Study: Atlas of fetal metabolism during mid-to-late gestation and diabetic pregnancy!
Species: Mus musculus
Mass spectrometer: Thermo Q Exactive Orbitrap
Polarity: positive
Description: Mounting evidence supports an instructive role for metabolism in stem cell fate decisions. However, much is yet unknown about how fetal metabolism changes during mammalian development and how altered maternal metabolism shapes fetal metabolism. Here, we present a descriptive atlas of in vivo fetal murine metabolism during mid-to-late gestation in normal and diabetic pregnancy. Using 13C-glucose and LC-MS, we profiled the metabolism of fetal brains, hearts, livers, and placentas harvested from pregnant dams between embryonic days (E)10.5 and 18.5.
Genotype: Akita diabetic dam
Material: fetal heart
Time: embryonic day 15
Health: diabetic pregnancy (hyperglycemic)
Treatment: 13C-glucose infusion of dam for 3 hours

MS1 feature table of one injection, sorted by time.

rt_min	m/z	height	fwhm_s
6.93	212.116	5.2e4	29
6.93	440.206	5.0e4	68
6.93	216.087	4.9e4	19
6.93	240.118	3.7e4	16
6.93	266.031	3.5e4	13
6.93	246.181	3.3e4	19
6.93	596.077	3.3e4	19
6.93	219.098	3.0e4	19
6.93	174.076	2.9e4	16
6.93	257.153	2.7e4	19
6.93	120.059	2.7e4	13
6.93	403.169	2.6e4	16
6.93	218.043	2.3e4	16
6.93	237.107	2.2e4	13
6.93	188.092	1.8e4	26
6.93	487.280	1.8e4	13
6.93	135.085	1.8e4	16
6.93	164.092	1.5e4	26
6.93	227.212	1.4e4	23
6.99	202.069	1.4e5	25
6.99	310.113	1.1e5	22
6.99	360.150	9.7e4	13
6.99	279.048	9.0e4	16
6.99	213.094	8.9e4	157
6.99	142.048	8.8e4	13
6.99	223.082	8.0e4	25
6.99	164.030	7.2e4	16
6.99	358.197	7.0e4	16
6.99	292.103	6.5e4	19
6.99	198.043	5.8e4	16
6.99	121.063	5.1e4	16
6.99	176.092	3.9e4	32
6.99	212.072	3.9e4	29
6.99	212.109	3.7e4	32
6.99	200.104	1.8e4	19
6.99	159.158	1.6e4	19
7.04	294.118	1.4e5	19
7.04	247.140	1.0e5	19
7.04	120.070	9.7e4	16
7.04	120.101	8.8e4	16
7.04	735.235	7.9e4	16
7.04	474.162	7.4e4	16
7.04	338.183	6.6e4	13
7.04	224.186	2.8e4	42
7.09	106.087	1.3e5	19
7.09	174.088	9.5e4	19
7.09	520.176	8.3e4	13
7.09	146.165	8.2e4	51
7.09	251.125	7.6e4	22
7.09	219.134	6.8e4	19
7.09	204.118	2.7e4	26
7.15	486.221	1.5e5	16
7.15	277.084	1.5e5	12
7.15	258.076	1.3e5	46
7.15	383.086	1.2e5	19
7.15	445.164	6.5e4	16
7.15	440.061	4.3e4	16
7.20	283.110	1.4e5	28
7.20	873.280	1.3e5	19
7.20	261.605	1.3e5	16
7.20	71.073	1.1e5	22
7.20	86.096	1.1e5	22
7.20	102.128	9.4e4	22
7.20	86.061	8.1e4	31
7.25	523.200	6.2e4	12
7.25	71.072	5.1e4	19
7.30	508.139	1.6e5	15
7.30	398.033	1.5e5	34
7.30	245.081	1.3e5	18
7.30	257.781	1.3e5	19
7.30	257.080	1.2e5	15
7.30	72.056	1.2e5	21
7.30	90.058	1.1e5	28
7.30	284.080	1.1e5	25
7.30	98.982	4.6e4	28
7.35	87.079	1.4e5	21
7.35	91.053	8.6e4	15
7.40	90.065	1.5e5	25
7.40	90.033	9.2e4	25
7.45	126.061	1.5e5	16
7.45	126.042	6.7e4	28
7.45	405.210	6.2e4	15
7.50	127.020	1.4e5	28
7.50	170.058	1.3e5	28
7.50	393.078	1.3e5	19
7.50	186.106	1.1e5	22
7.50	378.047	1.0e5	19
7.50	312.139	9.3e4	25
7.50	110.008	7.2e4	19
7.50	876.109	6.9e4	12
7.50	252.034	4.9e4	19
7.55	126.019	1.6e5	15
7.55	147.060	1.6e5	22
7.55	360.057	8.5e4	19
7.55	272.091	8.2e4	22
7.55	503.062	6.1e4	15
7.55	985.129	5.4e4	12
7.55	189.123	5.0e4	19
7.55	598.100	3.4e4	15
7.55	111.027	3.3e4	19
